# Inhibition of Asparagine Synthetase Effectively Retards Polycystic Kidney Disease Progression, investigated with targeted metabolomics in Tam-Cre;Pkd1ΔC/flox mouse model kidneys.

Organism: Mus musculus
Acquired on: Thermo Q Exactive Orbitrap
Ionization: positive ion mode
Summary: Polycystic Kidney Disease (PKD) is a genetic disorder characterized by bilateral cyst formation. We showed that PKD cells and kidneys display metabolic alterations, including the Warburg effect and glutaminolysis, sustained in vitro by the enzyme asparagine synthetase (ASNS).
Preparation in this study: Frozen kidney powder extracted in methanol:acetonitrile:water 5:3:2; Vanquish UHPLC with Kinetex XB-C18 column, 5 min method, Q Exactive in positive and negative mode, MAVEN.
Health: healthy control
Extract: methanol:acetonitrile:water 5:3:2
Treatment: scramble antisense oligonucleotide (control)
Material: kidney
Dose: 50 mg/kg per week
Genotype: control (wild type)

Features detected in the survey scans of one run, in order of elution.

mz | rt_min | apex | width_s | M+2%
815.636 | 2.12 | 8.5e4 | 12 | -
83.060 | 2.12 | 1.8e6 | 4 | -
124.087 | 2.12 | 1.4e6 | 3 | -
206.067 | 2.12 | 5.9e5 | 2 | -
442.353 | 2.12 | 5.6e5 | 1 | -
110.071 | 2.12 | 5.4e5 | 2 | -
833.589 | 2.12 | 5.0e5 | 17 | -
836.614 | 2.12 | 4.5e5 | 17 | -
622.380 | 2.12 | 3.3e5 | 1 | -
578.354 | 2.12 | 2.6e5 | 1 | -
820.618 | 2.12 | 2.5e5 | 13 | -
228.269 | 2.12 | 2.2e5 | 1 | -
800.617 | 2.12 | 1.8e5 | 12 | -
302.306 | 2.12 | 1.7e5 | 2 | -
185.154 | 2.12 | 1.5e5 | 3 | -
551.330 | 2.12 | 1.2e5 | 3 | -
134.096 | 2.12 | 1.2e5 | 1 | -
856.584 | 2.12 | 1.1e5 | 17 | -
858.601 | 2.12 | 9.5e4 | 11 | -
100.063 | 2.12 | 8.5e4 | 2 | -
718.538 | 2.12 | 8.3e4 | 15 | -
113.071 | 2.13 | 2.5e6 | 2 | -
91.054 | 2.13 | 1.6e6 | 2 | -
76.075 | 2.13 | 1.1e6 | 2 | -
140.082 | 2.13 | 9.7e5 | 4 | -
305.291 | 2.13 | 6.7e5 | 1 | -
91.055 | 2.13 | 5.6e5 | 2 | -
534.327 | 2.13 | 2.7e5 | 1 | -
76.326 | 2.13 | 2.6e5 | 2 | -
76.075 | 2.13 | 2.1e5 | 2 | -
192.138 | 2.13 | 1.2e5 | 1 | -
573.032 | 2.13 | 1.1e5 | 1 | -
681.495 | 2.13 | 1.1e5 | 5 | -
193.122 | 2.13 | 9.8e4 | 1 | -
794.567 | 2.13 | 9.3e4 | 4 | -
125.071 | 2.13 | 9.1e4 | 2 | -
550.278 | 2.13 | 8.0e4 | 3 | -
258.279 | 2.13 | 2.4e6 | 2 | -
472.342 | 2.13 | 9.5e5 | 2 | -
212.237 | 2.13 | 4.5e5 | 2 | -
305.312 | 2.13 | 4.2e5 | 2 | -
99.014 | 2.13 | 2.6e5 | 2 | -
557.348 | 2.13 | 2.5e5 | 2 | -
796.584 | 2.13 | 1.1e5 | 9 | -
676.455 | 2.13 | 9.6e4 | 7 | -
818.606 | 2.14 | 1.5e6 | 14 | -
768.590 | 2.14 | 1.4e6 | 12 | -
580.361 | 2.14 | 1.0e6 | 7 | -
752.559 | 2.14 | 6.8e5 | 21 | -
816.591 | 2.14 | 6.1e5 | 15 | -
101.035 | 2.14 | 3.7e5 | 2 | -
469.295 | 2.14 | 3.3e5 | 2 | -
513.322 | 2.14 | 3.1e5 | 2 | -
757.557 | 2.14 | 3.0e5 | 16 | -
490.301 | 2.14 | 2.7e5 | 1 | -
558.421 | 2.14 | 2.1e5 | 1 | -
535.335 | 2.14 | 2.0e5 | 2 | -
90.067 | 2.14 | 1.7e5 | 9 | -
814.632 | 2.14 | 1.6e5 | 4 | -
103.087 | 2.14 | 1.5e5 | 3 | -
720.554 | 2.14 | 1.5e5 | 8 | -
742.575 | 2.14 | 1.4e5 | 9 | -
446.275 | 2.14 | 1.4e5 | 1 | -
771.609 | 2.14 | 1.3e5 | 4 | -
338.342 | 2.14 | 1.2e5 | 14 | -
87.055 | 2.14 | 1.2e5 | 5 | -
754.538 | 2.14 | 1.2e5 | 2 | -
745.558 | 2.14 | 1.1e5 | 4 | -
484.384 | 2.14 | 1.1e5 | 2 | -
754.566 | 2.14 | 1.1e5 | 5 | -
814.688 | 2.14 | 1.1e5 | 11 | -
68.993 | 2.14 | 1.0e5 | 2 | -
746.570 | 2.14 | 1.0e5 | 13 | -
92.734 | 2.14 | 9.4e4 | 17 | -
528.411 | 2.14 | 8.8e4 | 3 | -
838.628 | 2.14 | 8.1e4 | 12 | -
717.526 | 2.14 | 8.0e4 | 10 | -
795.574 | 2.14 | 7.7e4 | 5 | -
834.601 | 2.14 | 2.5e6 | 16 | -
260.168 | 2.14 | 1.5e6 | 2 | 7
790.575 | 2.14 | 1.0e6 | 11 | -
832.585 | 2.14 | 9.9e5 | 13 | -
724.528 | 2.14 | 9.5e5 | 18 | -
788.617 | 2.14 | 9.0e5 | 13 | -
88.066 | 2.14 | 6.8e5 | 14 | -
780.553 | 2.14 | 6.5e5 | 17 | -
814.573 | 2.14 | 6.3e5 | 17 | -
736.576 | 2.14 | 5.4e5 | 15 | -
352.291 | 2.14 | 5.0e5 | 11 | -
89.619 | 2.14 | 4.7e5 | 18 | -
744.591 | 2.14 | 4.7e5 | 13 | -
86.953 | 2.14 | 4.7e5 | 15 | -
491.309 | 2.14 | 4.0e5 | 1 | -
84.286 | 2.14 | 4.0e5 | 6 | -
750.544 | 2.14 | 3.4e5 | 21 | -
88.178 | 2.14 | 2.9e5 | 14 | -
84.510 | 2.14 | 2.5e5 | 5 | -
582.377 | 2.14 | 2.2e5 | 3 | -
776.559 | 2.14 | 2.0e5 | 22 | -
830.570 | 2.14 | 1.7e5 | 13 | -
87.401 | 2.14 | 1.5e5 | 14 | -
659.481 | 2.14 | 1.3e5 | 5 | -
89.843 | 2.14 | 1.2e5 | 6 | -
67.042 | 2.14 | 1.2e5 | 3 | -
772.585 | 2.14 | 1.2e5 | 10 | -
90.179 | 2.14 | 1.0e5 | 13 | -
144.066 | 2.14 | 8.7e4 | 3 | -
89.507 | 2.15 | 1.9e6 | 2 | -
294.228 | 2.15 | 4.4e5 | 2 | -
178.123 | 2.15 | 3.8e5 | 1 | -
277.201 | 2.15 | 3.5e5 | 2 | -
311.185 | 2.15 | 3.4e5 | 1 | -
329.005 | 2.15 | 3.3e5 | 1 | -
389.727 | 2.15 | 8.6e4 | 6 | -
198.185 | 2.15 | 5.1e5 | 2 | -
327.008 | 2.15 | 3.3e5 | 1 | -
171.138 | 2.15 | 3.1e5 | 2 | -
299.183 | 2.15 | 2.9e5 | 2 | -
225.196 | 2.15 | 1.6e5 | 1 | -
242.284 | 2.15 | 1.5e5 | 3 | -
876.532 | 2.15 | 9.8e4 | 1 | -
618.321 | 2.15 | 9.5e4 | 1 | -
397.325 | 2.15 | 9.5e4 | 2 | -
194.154 | 2.16 | 6.1e5 | 2 | -
791.578 | 2.16 | 4.4e5 | 14 | -
832.506 | 2.16 | 1.5e5 | 2 | -
526.293 | 2.16 | 1.1e5 | 3 | -
500.277 | 2.16 | 8.4e4 | 2 | -
393.286 | 2.16 | 1.7e6 | 1 | -
376.259 | 2.16 | 7.8e5 | 1 | -
622.408 | 2.16 | 4.4e5 | 5 | -
387.193 | 2.16 | 3.7e5 | 1 | -
421.317 | 2.16 | 2.1e5 | 1 | -
788.480 | 2.16 | 1.6e5 | 1 | -
384.322 | 2.16 | 1.0e5 | 1 | -
468.368 | 2.16 | 8.1e4 | 1 | -
744.453 | 2.16 | 2.1e5 | 1 | -
437.193 | 2.16 | 1.3e5 | 1 | -
694.465 | 2.16 | 1.0e5 | 4 | -
442.338 | 2.16 | 8.5e4 | 1 | -
415.212 | 2.17 | 1.2e6 | 1 | -
432.238 | 2.17 | 6.7e5 | 1 | -
700.427 | 2.17 | 2.0e5 | 2 | -
348.326 | 2.17 | 1.4e5 | 2 | -
223.096 | 2.17 | 1.3e5 | 1 | -
494.254 | 2.17 | 1.3e5 | 1 | -
419.756 | 2.17 | 8.1e4 | 11 | -
177.055 | 2.17 | 2.2e5 | 1 | -
656.401 | 2.17 | 1.9e5 | 2 | -
149.023 | 2.17 | 1.6e5 | 1 | -
151.112 | 2.17 | 1.5e5 | 2 | -
177.127 | 2.17 | 1.4e5 | 1 | -
458.311 | 2.17 | 8.2e4 | 1 | -
474.358 | 2.18 | 5.7e5 | 2 | -
386.326 | 2.18 | 2.6e5 | 2 | -
612.374 | 2.18 | 1.8e5 | 1 | -
649.432 | 2.18 | 1.6e5 | 1 | -
249.206 | 2.18 | 1.5e5 | 1 | -
295.190 | 2.18 | 1.1e5 | 1 | -
594.321 | 2.18 | 1.0e5 | 1 | -
255.195 | 2.18 | 9.1e4 | 2 | -
627.419 | 2.18 | 2.2e5 | 2 | -
285.163 | 2.18 | 1.2e5 | 1 | -
605.406 | 2.19 | 2.6e5 | 1 | -
172.170 | 2.19 | 2.1e5 | 2 | -
568.348 | 2.19 | 1.1e5 | 1 | -
111.522 | 2.19 | 9.2e4 | 4 | -
583.393 | 2.19 | 5.0e5 | 1 | -
568.369 | 2.19 | 8.3e4 | 2 | -
418.243 | 2.19 | 7.8e4 | 1 | -
630.479 | 2.19 | 7.7e4 | 4 | -
586.453 | 2.19 | 7.7e4 | 4 | -
594.377 | 2.20 | 5.9e5 | 4 | -
89.731 | 2.20 | 2.2e5 | 19 | -
256.300 | 2.20 | 1.6e5 | 3 | -
637.970 | 2.20 | 1.6e5 | 1 | -
563.857 | 2.20 | 1.5e5 | 1 | -
288.641 | 2.20 | 1.4e5 | 4 | -
616.463 | 2.20 | 1.4e5 | 2 | -
502.293 | 2.20 | 1.3e5 | 2 | -
542.426 | 2.20 | 1.2e5 | 2 | -
524.345 | 2.20 | 1.2e5 | 1 | -
498.400 | 2.20 | 1.2e5 | 3 | -
455.385 | 2.20 | 1.2e5 | 1 | -
317.189 | 2.20 | 1.1e5 | 2 | -
570.321 | 2.20 | 1.0e5 | 1 | -
585.870 | 2.20 | 9.7e4 | 1 | -
263.081 | 2.20 | 8.4e4 | 1 | -
561.379 | 2.20 | 4.6e5 | 1 | -
541.844 | 2.20 | 1.6e5 | 1 | -
502.329 | 2.20 | 8.4e4 | 1 | -
366.292 | 2.20 | 7.8e4 | 9 | -
539.366 | 2.20 | 5.6e5 | 2 | -
297.076 | 2.20 | 1.3e5 | 1 | -
454.374 | 2.20 | 1.3e5 | 5 | -
517.353 | 2.21 | 7.4e5 | 1 | -
519.831 | 2.21 | 1.9e5 | 1 | -
637.468 | 2.21 | 1.4e5 | 4 | -
508.840 | 2.21 | 8.6e4 | 1 | -
497.818 | 2.21 | 2.3e5 | 1 | -
